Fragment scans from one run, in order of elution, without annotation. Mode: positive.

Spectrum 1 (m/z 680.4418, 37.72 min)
msms = {209.1653: 2, 221.1388: 1, 265.1649: 2, 309.1911: 3, 326.2812: 1, 336.2282: 3, 353.2173: 4, 371.2282: 1, 397.2439: 3, 415.2544: 1, 435.3336: 11, 436.3371: 2, 441.2698: 2, 452.3599: 2, 453.3437: 2, 485.2963: 2, 503.3069: 2, 529.3214: 2, 547.3329: 4, 562.3954: 1, 569.4742: 1, 591.3591: 6, 635.3859: 100, 643.4905: 2, 644.4948: 1, 661.5018: 39, 662.5052: 32, 663.5075: 2}

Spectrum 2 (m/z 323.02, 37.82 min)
msms = {175.0023: 2, 251.0338: 7, 295.0236: 8, 304.0240: 100, 305.0275: 18, 323.0186: 71}

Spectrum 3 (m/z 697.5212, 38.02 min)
msms = {209.1665: 1, 210.1505: 1, 326.2827: 1, 336.2308: 4, 337.2148: 4, 343.3094: 8, 344.3127: 1, 355.2255: 1, 417.3255: 1, 435.3365: 8, 436.3206: 1, 436.3387: 1, 452.3633: 1, 453.3470: 13, 454.3507: 2, 471.3577: 15, 472.3609: 3, 551.4687: 1, 552.4493: 1, 562.4000: 1, 563.3844: 2, 564.3879: 1, 569.4791: 7, 570.4825: 2, 581.3952: 3, 582.3984: 1, 643.4956: 1, 661.5065: 3, 662.5101: 1, 679.5170: 26, 680.5204: 7, 681.5240: 1, 697.5268: 100}

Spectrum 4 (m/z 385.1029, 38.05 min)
msms = {100.8805: 1, 115.9258: 1, 120.0235: 2, 123.1170: 2, 134.9302: 1, 184.1329: 2, 184.1694: 2, 193.1385: 6, 202.1080: 3, 234.1776: 24, 284.1855: 5, 302.1964: 8, 314.7120: 13, 315.2133: 5, 317.8804: 2, 334.7276: 100, 335.2291: 27, 335.7292: 3, 338.2433: 2, 347.2496: 3, 348.2544: 2, 350.0671: 2, 353.2068: 6, 354.2453: 2, 356.7408: 2, 357.0997: 1, 361.7455: 3, 367.0644: 2, 367.0925: 8, 368.0764: 52, 368.2531: 2, 375.7622: 2, 375.7758: 2, 376.2496: 2, 376.2710: 1, 376.7747: 2}

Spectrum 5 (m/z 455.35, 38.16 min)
msms = {209.1650: 21, 210.1489: 4, 210.1682: 21, 211.1522: 5, 226.1914: 6, 227.1948: 6, 229.1626: 1, 326.2811: 1, 327.2838: 2, 336.2283: 8, 337.2316: 19, 338.2339: 2, 344.3102: 2, 418.3259: 6, 419.3289: 1, 435.3328: 2, 436.3364: 100, 437.3392: 31, 455.3496: 55}

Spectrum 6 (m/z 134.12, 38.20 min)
msms = {70.0736: 3, 72.0808: 43, 79.0560: 3, 107.1030: 3, 112.0514: 3, 116.1070: 100, 120.0233: 10}

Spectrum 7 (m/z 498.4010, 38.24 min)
msms = {141.9801: 3, 146.1928: 3, 148.9057: 3, 155.1011: 4, 161.9349: 3, 173.8433: 3, 195.0976: 5, 208.8406: 3, 216.7867: 4, 233.9486: 3, 255.1711: 7, 265.0280: 4, 271.2269: 4, 298.6834: 4, 323.9785: 4, 328.8313: 4, 337.2130: 30, 354.2376: 7, 355.2236: 16, 382.2342: 13, 418.4948: 4, 454.3459: 11, 455.0296: 4, 466.7258: 4, 475.2660: 4, 481.1046: 24, 481.3044: 44, 481.3399: 100, 481.7347: 5, 482.1104: 5, 482.2899: 7, 482.3477: 4, 486.9905: 4, 488.2957: 4}

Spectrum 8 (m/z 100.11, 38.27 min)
msms = {58.9774: 5, 72.0681: 100, 72.0807: 16, 78.9792: 5}

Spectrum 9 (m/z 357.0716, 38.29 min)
msms = {114.0912: 2, 120.0235: 6, 209.1648: 3, 210.1489: 2, 226.1431: 2, 227.1756: 4, 241.1544: 3, 242.1390: 6, 250.1543: 9, 268.9944: 2, 283.7173: 4, 283.7358: 8, 284.2192: 8, 284.2370: 4, 284.7187: 2, 284.7372: 2, 290.1922: 3, 291.2094: 2, 292.7322: 5, 293.8820: 2, 311.8923: 9, 322.0346: 5, 329.9021: 7, 337.2116: 5, 338.2147: 3, 339.2177: 5, 339.2366: 3, 339.2510: 3, 339.7242: 3, 340.0446: 8, 347.2676: 32, 347.7517: 100, 348.2348: 9, 348.2545: 51, 348.7306: 17, 348.7566: 4}

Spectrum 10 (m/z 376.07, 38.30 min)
msms = {120.0237: 2, 246.2049: 1, 247.2085: 1, 294.9842: 4, 296.9816: 5, 321.0504: 3, 323.0182: 12, 331.0712: 2, 334.7284: 1, 341.0291: 100, 347.8687: 2, 348.0993: 2, 349.0818: 19, 357.2429: 7, 358.2314: 2, 358.8646: 2, 359.0396: 62, 366.2106: 4, 366.7144: 3, 367.2194: 3}

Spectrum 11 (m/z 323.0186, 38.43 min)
msms = {175.0024: 2, 251.0339: 9, 295.0237: 11, 304.0240: 100, 305.0275: 16, 323.0186: 96}

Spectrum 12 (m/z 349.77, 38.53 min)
msms = {210.1489: 2, 227.1755: 2, 228.1594: 2, 245.1859: 1, 276.7278: 16, 277.2295: 3, 285.2410: 2, 303.0401: 7, 304.0240: 4, 321.0506: 25, 322.0346: 32, 331.0712: 5, 331.2541: 2, 337.2122: 2, 339.7535: 2, 340.2592: 100, 340.7611: 23, 343.3063: 3}

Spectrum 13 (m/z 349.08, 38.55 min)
msms = {210.1489: 2, 227.1755: 2, 228.1595: 1, 267.8664: 2, 275.7200: 1, 276.7278: 17, 285.2407: 2, 303.0400: 7, 321.0506: 28, 331.0712: 6, 331.2540: 2, 337.2124: 2, 339.2516: 7, 339.7532: 5, 340.2592: 100, 340.7610: 1, 343.3064: 3, 349.0816: 12}

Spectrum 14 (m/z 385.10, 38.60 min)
msms = {120.0237: 3, 123.1164: 2, 161.0929: 1, 184.1329: 2, 184.1700: 2, 193.1384: 10, 202.1074: 3, 203.8656: 1, 234.1776: 32, 240.1604: 1, 274.3161: 1, 277.0032: 2, 280.1559: 1, 284.1856: 5, 293.1873: 1, 298.8113: 1, 302.1960: 7, 305.9004: 1, 312.7383: 4, 314.7119: 8, 315.2133: 4, 334.7276: 100, 335.2291: 40, 341.1242: 1, 350.0654: 4, 353.2068: 7, 354.2449: 3, 356.7410: 2, 362.7377: 21, 363.0028: 1, 366.0619: 2, 367.0925: 8, 367.2213: 2, 368.0764: 30, 375.7590: 1, 376.2703: 16}

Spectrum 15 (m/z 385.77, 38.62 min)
msms = {105.8559: 1, 120.0235: 3, 122.1160: 1, 123.1170: 3, 130.9769: 1, 184.1702: 3, 193.1385: 8, 202.1075: 3, 234.1776: 30, 235.1806: 2, 242.1538: 8, 255.1709: 2, 259.1805: 3, 271.2208: 1, 284.1860: 4, 293.1900: 1, 302.1959: 6, 312.7393: 4, 313.2386: 2, 314.7120: 16, 315.2136: 5, 334.7275: 100, 335.2290: 45, 335.7306: 9, 350.0666: 6, 353.2072: 7, 354.2464: 3, 356.7408: 2, 362.7376: 11, 367.0932: 6, 368.0764: 38, 368.2174: 2, 368.2536: 1, 369.2171: 52, 376.2701: 24, 376.7710: 7}

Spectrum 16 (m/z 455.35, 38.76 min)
msms = {209.1649: 22, 210.1488: 4, 210.1682: 23, 211.1521: 5, 211.1718: 1, 226.1914: 6, 227.1949: 6, 229.1629: 1, 327.2836: 2, 336.2282: 7, 337.2315: 20, 338.2341: 3, 344.3104: 2, 418.3258: 6, 419.3283: 1, 435.3330: 2, 436.3364: 100, 437.3391: 41, 455.3495: 50}

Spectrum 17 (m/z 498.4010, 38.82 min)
msms = {199.1943: 1, 245.1869: 2, 250.0393: 1, 255.1711: 9, 276.3066: 2, 278.1277: 1, 296.8571: 2, 302.1963: 2, 337.2133: 18, 354.2410: 6, 354.2766: 2, 355.2237: 10, 372.2484: 2, 382.2348: 5, 453.3411: 3, 454.3479: 4, 455.0365: 2, 463.3279: 3, 464.3145: 2, 471.3554: 6, 480.9993: 2, 481.1053: 4, 481.3048: 14, 481.3399: 100, 482.2878: 2, 482.3234: 6, 482.3447: 2}

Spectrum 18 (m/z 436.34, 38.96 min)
msms = {182.1539: 2, 209.1649: 24, 210.1488: 17, 210.1682: 6, 211.1522: 5, 226.1914: 49, 227.1948: 13, 228.1592: 4, 308.2694: 2, 309.2532: 2, 310.2573: 1, 318.2175: 1, 324.2643: 1, 325.2962: 2, 326.2801: 4, 327.2837: 1, 335.2441: 5, 336.2280: 100, 337.2316: 50, 391.3447: 1, 417.3224: 33, 418.3434: 50, 436.3363: 19}

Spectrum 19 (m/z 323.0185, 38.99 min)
msms = {175.0024: 2, 251.0339: 7, 295.0237: 9, 304.0240: 99, 305.0275: 11, 323.0185: 100}

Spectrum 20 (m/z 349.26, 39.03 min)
msms = {210.1490: 2, 227.1754: 2, 228.1594: 1, 267.8663: 2, 269.8643: 1, 276.7278: 14, 285.2408: 2, 303.0401: 16, 306.0399: 1, 321.0506: 61, 322.0345: 5, 331.0712: 12, 331.2534: 2, 337.2125: 2, 339.2514: 1, 339.7532: 8, 340.2592: 100, 340.7332: 1, 340.7610: 3, 343.3067: 3}

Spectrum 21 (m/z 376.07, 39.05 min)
msms = {120.0235: 2, 294.9836: 5, 296.9817: 5, 321.0505: 2, 323.0184: 13, 331.0709: 4, 341.0291: 100, 347.8692: 3, 348.0997: 2, 349.0816: 19, 357.2289: 4, 358.2299: 1, 359.0397: 61, 366.7175: 1}

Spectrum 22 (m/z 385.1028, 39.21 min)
msms = {120.0237: 2, 123.1167: 2, 139.1441: 1, 184.1326: 1, 184.1697: 4, 193.1384: 7, 202.1076: 3, 206.1457: 2, 207.9888: 1, 215.2324: 1, 226.1428: 1, 234.1776: 25, 284.1854: 5, 290.3360: 1, 302.1961: 5, 302.7850: 1, 312.7381: 3, 314.7121: 14, 315.2138: 3, 322.0316: 1, 334.7275: 100, 335.2289: 36, 335.7284: 1, 337.2126: 1, 337.7476: 1, 350.0659: 2, 351.0557: 1, 353.2068: 16, 354.2447: 2, 356.7404: 3, 367.0925: 8, 367.2199: 2, 368.0765: 38, 375.7489: 2, 376.2702: 31}

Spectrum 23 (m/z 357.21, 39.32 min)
msms = {123.1168: 1, 143.0940: 4, 159.0652: 3, 184.1332: 1, 216.1231: 20, 242.1388: 1, 250.1543: 100, 263.1621: 4, 291.1934: 15}

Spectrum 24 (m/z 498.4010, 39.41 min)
msms = {210.1499: 2, 216.1241: 2, 227.1769: 1, 244.2032: 2, 245.1868: 2, 255.1712: 9, 256.1555: 1, 298.2023: 3, 336.2286: 1, 337.2133: 13, 354.2400: 7, 354.2768: 3, 355.2242: 10, 367.2612: 1, 371.3028: 2, 372.2876: 2, 382.2356: 1, 453.3454: 2, 463.3295: 3, 464.3120: 1, 471.3550: 6, 481.1047: 1, 481.3403: 100, 482.3239: 20}

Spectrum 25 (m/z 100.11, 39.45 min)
msms = {53.0608: 6, 54.0133: 6, 54.9936: 5, 72.0681: 100, 77.0766: 7, 96.0215: 8}

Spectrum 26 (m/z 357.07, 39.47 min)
msms = {123.1169: 1, 143.0941: 4, 159.0652: 2, 184.1332: 2, 216.1231: 13, 250.1543: 100, 263.1621: 5, 291.1935: 10}

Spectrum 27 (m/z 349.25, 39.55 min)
msms = {210.1488: 4, 227.1755: 3, 228.1594: 2, 250.8801: 1, 267.8665: 3, 269.8644: 1, 276.7278: 11, 277.2015: 14, 281.7022: 1, 282.1937: 25, 285.7148: 5, 290.2150: 1, 290.7070: 22, 291.1989: 16, 303.0399: 27, 306.0396: 2, 321.0505: 100, 331.0712: 20, 331.2530: 1, 331.7278: 3, 337.2119: 3, 339.7532: 1, 340.2590: 69, 340.7331: 95, 340.7643: 3, 343.3066: 2, 344.2537: 2}

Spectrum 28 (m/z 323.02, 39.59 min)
msms = {175.0023: 2, 251.0338: 2, 295.0237: 2, 304.0239: 100, 305.0274: 7, 323.0186: 61}

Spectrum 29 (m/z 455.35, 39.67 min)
msms = {209.1649: 22, 210.1488: 5, 210.1682: 23, 211.1521: 4, 211.1717: 2, 226.1914: 7, 227.1948: 6, 228.1594: 1, 229.1629: 1, 327.2833: 2, 336.2282: 7, 337.2315: 19, 338.2343: 4, 344.3106: 2, 418.3256: 7, 419.3293: 2, 435.3324: 3, 436.3365: 100, 437.3391: 48, 455.3494: 45}

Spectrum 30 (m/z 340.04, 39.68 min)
msms = {98.0965: 3, 120.0235: 2, 208.1334: 3, 209.1650: 6, 210.1489: 22, 211.1524: 1, 226.1913: 4, 227.1754: 15, 228.1594: 5, 244.2023: 2, 266.7142: 1, 267.2067: 3, 267.7090: 2, 267.7224: 5, 275.7200: 8, 276.2219: 3, 276.7278: 65, 282.1935: 12, 282.6954: 5, 290.7070: 73, 291.2086: 28, 295.0235: 1, 307.2015: 10, 308.2043: 1, 321.0024: 1, 321.2169: 3, 322.0345: 15, 322.0699: 2, 322.2485: 4, 323.0422: 2, 323.1965: 2, 324.2645: 3, 330.2462: 15, 330.7379: 100, 331.2414: 57, 331.7536: 2}

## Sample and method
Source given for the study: environmental samples
Instrument: LTQ Orbitrap Velos Pro
Study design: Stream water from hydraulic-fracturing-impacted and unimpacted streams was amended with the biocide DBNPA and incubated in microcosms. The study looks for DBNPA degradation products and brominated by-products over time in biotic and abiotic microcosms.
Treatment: DBNPA biocide
Time: day 28
Microcosm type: abiotic
Health: hydraulic fracturing unimpacted
Material: stream water
Setting: East Elk stream
Data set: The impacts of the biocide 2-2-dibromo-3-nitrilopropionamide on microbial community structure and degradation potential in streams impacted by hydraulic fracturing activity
